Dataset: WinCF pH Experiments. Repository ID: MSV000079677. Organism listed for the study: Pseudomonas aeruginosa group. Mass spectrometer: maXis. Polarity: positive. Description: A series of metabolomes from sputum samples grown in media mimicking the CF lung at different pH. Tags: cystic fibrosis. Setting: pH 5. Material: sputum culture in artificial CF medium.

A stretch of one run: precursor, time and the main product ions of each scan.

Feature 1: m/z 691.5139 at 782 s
(102.0742,5) (134.9461,5) (162.1344,5) (170.0604,5) (179.0717,6) (197.0818,6) (241.0713,13) (242.0765,8)
(243.0784,6) (248.2359,6) (494.5704,6) (508.5576,8) (579.3893,8) (581.3937,5) (688.6760,13) (689.4993,44)
(689.6653,6) (691.5138,100)

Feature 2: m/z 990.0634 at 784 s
(101.0702,6) (138.1008,5) (173.1143,5) (293.9841,5) (418.1928,5) (454.5012,11) (455.5015,5) (480.5107,9)
(482.5286,100) (483.5312,33) (484.5397,10) (508.5436,7) (520.5080,5) (560.5095,5) (630.6168,5) (648.6279,9)
(889.6988,5) (987.6412,5)

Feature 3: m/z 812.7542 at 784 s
(120.9854,9) (125.0211,14) (184.1025,100) (185.1062,16) (208.0308,11) (262.1164,9) (264.3112,26) (279.1305,25)
(297.1435,42) (353.2158,29) (560.5999,10) (595.5096,14) (627.6330,8) (632.7387,8) (795.8309,8) (809.7429,10)
(810.7445,19) (812.7512,16)

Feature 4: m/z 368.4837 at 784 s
(101.0930,27) (101.1145,23) (107.1019,31) (109.1172,28) (135.1362,31) (147.0878,28) (175.1387,23) (208.1467,24)
(212.2654,23) (213.1528,27) (215.2067,23) (262.3202,27) (267.0876,31) (276.1828,23) (286.2940,21) (324.3773,100)
(327.2824,29) (353.3937,24)

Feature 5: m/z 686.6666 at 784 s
(123.1036,8) (151.1000,16) (167.0975,9) (169.0749,39) (177.1402,11) (195.0945,22) (197.1132,12) (221.0805,15)
(223.0995,12) (239.0909,12) (241.1091,100) (242.1148,18) (297.1802,20) (313.1758,12) (315.1921,12) (427.3374,14)
(683.7867,7) (684.6447,10)

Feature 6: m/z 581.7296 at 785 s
(93.0825,7) (147.1287,7) (252.3100,10) (254.1073,7) (264.3104,100) (265.3143,25) (266.3181,7) (282.3246,22)
(283.3395,7) (403.4867,8) (520.5923,14) (521.5912,9) (536.6605,49) (537.6620,26) (562.6932,7) (578.7066,7)
(579.4494,10) (579.6436,7)

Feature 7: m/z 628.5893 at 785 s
(123.1080,21) (124.1081,55) (125.1023,14) (185.1841,11) (206.1781,14) (266.3149,12) (282.3252,12) (283.3182,13)
(294.2192,12) (313.2059,14) (332.7573,13) (387.3157,12) (491.3142,12) (536.6755,12) (560.5906,100) (561.5949,62)
(562.6028,19) (626.4305,17)

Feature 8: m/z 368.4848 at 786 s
(97.0915,78) (101.0988,61) (109.1217,72) (133.1036,68) (141.0231,62) (163.1342,57) (179.2089,90) (182.1348,80)
(193.2264,71) (213.1445,57) (217.1656,65) (218.2363,72) (219.1741,84) (228.1975,89) (229.1565,100) (324.3744,78)
(342.3162,91) (366.3549,59)

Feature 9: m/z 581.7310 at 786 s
(83.0968,6) (95.1037,6) (109.1196,6) (125.1527,9) (135.1389,10) (252.3099,28) (263.7653,6) (264.3119,100)
(265.3179,15) (282.3248,15) (336.6534,6) (492.5898,6) (503.5848,6) (520.6001,12) (536.6626,37) (537.6669,12)
(538.6740,7) (579.7569,8)

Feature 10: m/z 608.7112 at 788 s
(82.0854,10) (97.0939,11) (98.0857,12) (101.0867,100) (102.0911,9) (109.1242,10) (121.1207,9) (142.1616,11)
(343.2747,11) (350.3756,10) (381.3090,10) (386.3192,13) (409.2604,9) (425.4562,10) (503.4880,11) (537.6699,12)
(564.5447,10) (569.6292,10)

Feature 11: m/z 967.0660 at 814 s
(82.0228,12) (83.0196,10) (237.1279,11) (288.8530,10) (452.0317,11) (533.1126,12) (535.5020,10) (644.6081,10)
(718.7773,13) (779.5941,13) (783.0167,11) (807.0612,15) (814.0732,15) (921.7696,11) (922.0093,100) (922.1506,14)
(923.0037,41) (923.1280,10)
